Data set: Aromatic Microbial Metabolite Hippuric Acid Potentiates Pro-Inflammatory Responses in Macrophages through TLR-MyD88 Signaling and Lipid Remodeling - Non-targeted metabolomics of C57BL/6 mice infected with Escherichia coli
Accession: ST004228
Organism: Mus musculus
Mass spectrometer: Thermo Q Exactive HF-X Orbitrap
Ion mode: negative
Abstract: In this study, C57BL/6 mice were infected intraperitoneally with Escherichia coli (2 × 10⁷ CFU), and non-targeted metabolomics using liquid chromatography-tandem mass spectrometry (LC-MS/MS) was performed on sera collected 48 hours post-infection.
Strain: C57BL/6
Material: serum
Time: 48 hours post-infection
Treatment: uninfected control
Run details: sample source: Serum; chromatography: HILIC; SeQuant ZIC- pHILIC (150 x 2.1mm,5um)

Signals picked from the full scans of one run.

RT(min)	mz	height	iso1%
7.18	209.989	2.6e5	-
7.20	84.009	1.5e6	-
7.20	209.934	1.5e6	15
7.20	210.983	1.2e6	-
7.20	474.211	6.3e5	54
7.20	180.034	5.4e5	-
7.20	212.929	3.9e5	-
7.21	179.056	4.0e6	5
7.21	255.035	1.5e6	6
7.21	178.054	4.9e5	-
7.21	299.100	3.2e5	-
7.21	283.030	2.4e5	-
7.23	187.038	2.8e6	6
7.23	286.912	2.2e6	-
7.23	130.957	2.1e6	-
7.23	122.085	1.4e6	-
7.23	333.012	5.4e5	-
7.23	145.062	4.7e5	-
7.23	254.039	3.8e5	-
7.23	287.912	3.7e5	-
7.23	151.061	2.9e5	-
7.23	128.072	2.5e5	-
7.25	149.045	3.7e6	6
7.25	119.035	1.6e6	-
7.25	211.931	5.7e5	17
7.25	255.088	3.1e5	-
7.27	143.108	1.6e6	-
7.27	94.925	1.5e6	-
7.27	236.060	3.1e5	-
7.29	208.986	3.9e6	-
7.29	315.072	2.7e6	11
7.29	179.056	2.1e6	-
7.29	288.909	9.0e5	-
7.29	152.048	4.4e5	-
7.29	217.108	4.2e5	-
7.29	273.101	3.6e5	-
7.29	253.019	2.9e5	-
7.31	287.125	2.0e6	14
7.31	122.085	1.8e6	-
7.31	84.009	1.5e6	-
7.31	87.009	1.0e6	-
7.31	185.022	1.0e6	-
7.31	170.997	9.5e5	-
7.31	289.070	8.4e5	-
7.31	336.899	7.7e5	-
7.31	269.114	6.3e5	14
7.31	267.109	5.2e5	-
7.31	311.912	5.0e5	-
7.31	431.099	4.8e5	27
7.31	135.895	4.1e5	-
7.31	96.977	3.5e5	-
7.31	303.085	3.3e5	-
7.33	196.065	2.6e6	-
7.33	167.023	1.5e6	-
7.33	187.019	3.9e5	-
7.33	96.962	2.7e5	-
7.35	226.013	9.2e5	-
7.35	96.977	3.6e5	-
7.35	291.067	2.8e5	-
7.36	212.023	1.6e6	6
7.36	239.004	1.4e6	-
7.36	316.981	5.1e5	-
7.36	228.010	3.9e5	-
7.36	271.094	3.9e5	-
7.36	238.007	3.2e5	-
7.36	189.040	2.4e5	-
7.38	193.072	2.6e5	-
7.40	142.999	1.4e6	6
7.42	251.077	5.4e5	-
7.42	247.061	4.2e5	-
7.42	308.078	3.6e5	-
7.42	220.083	3.4e5	-
7.44	132.030	1.5e6	-
7.44	120.070	1.2e6	-
7.46	134.895	3.6e6	-
7.46	196.065	2.6e6	-
7.46	72.943	2.3e6	-
7.46	229.048	1.8e6	7
7.46	142.999	1.7e6	5
7.46	181.029	1.6e6	-
7.46	314.906	9.5e5	-
7.46	167.013	6.9e5	-
7.46	164.839	5.9e5	-
7.46	113.024	3.0e5	-
7.46	163.840	2.7e5	-
7.48	248.054	2.1e6	-
7.48	174.957	9.0e5	-
7.48	163.025	8.1e5	-
7.48	331.919	5.2e5	11
7.48	304.016	3.4e5	-
7.48	306.013	2.9e5	-
7.48	302.136	2.7e5	-
7.49	258.921	1.7e6	-
7.49	91.022	1.5e6	-
7.49	324.073	9.7e5	16
7.49	150.033	9.0e5	-
7.49	332.916	8.6e5	-
7.49	329.923	6.0e5	-
7.49	212.002	3.5e5	-
7.49	152.030	3.3e5	-
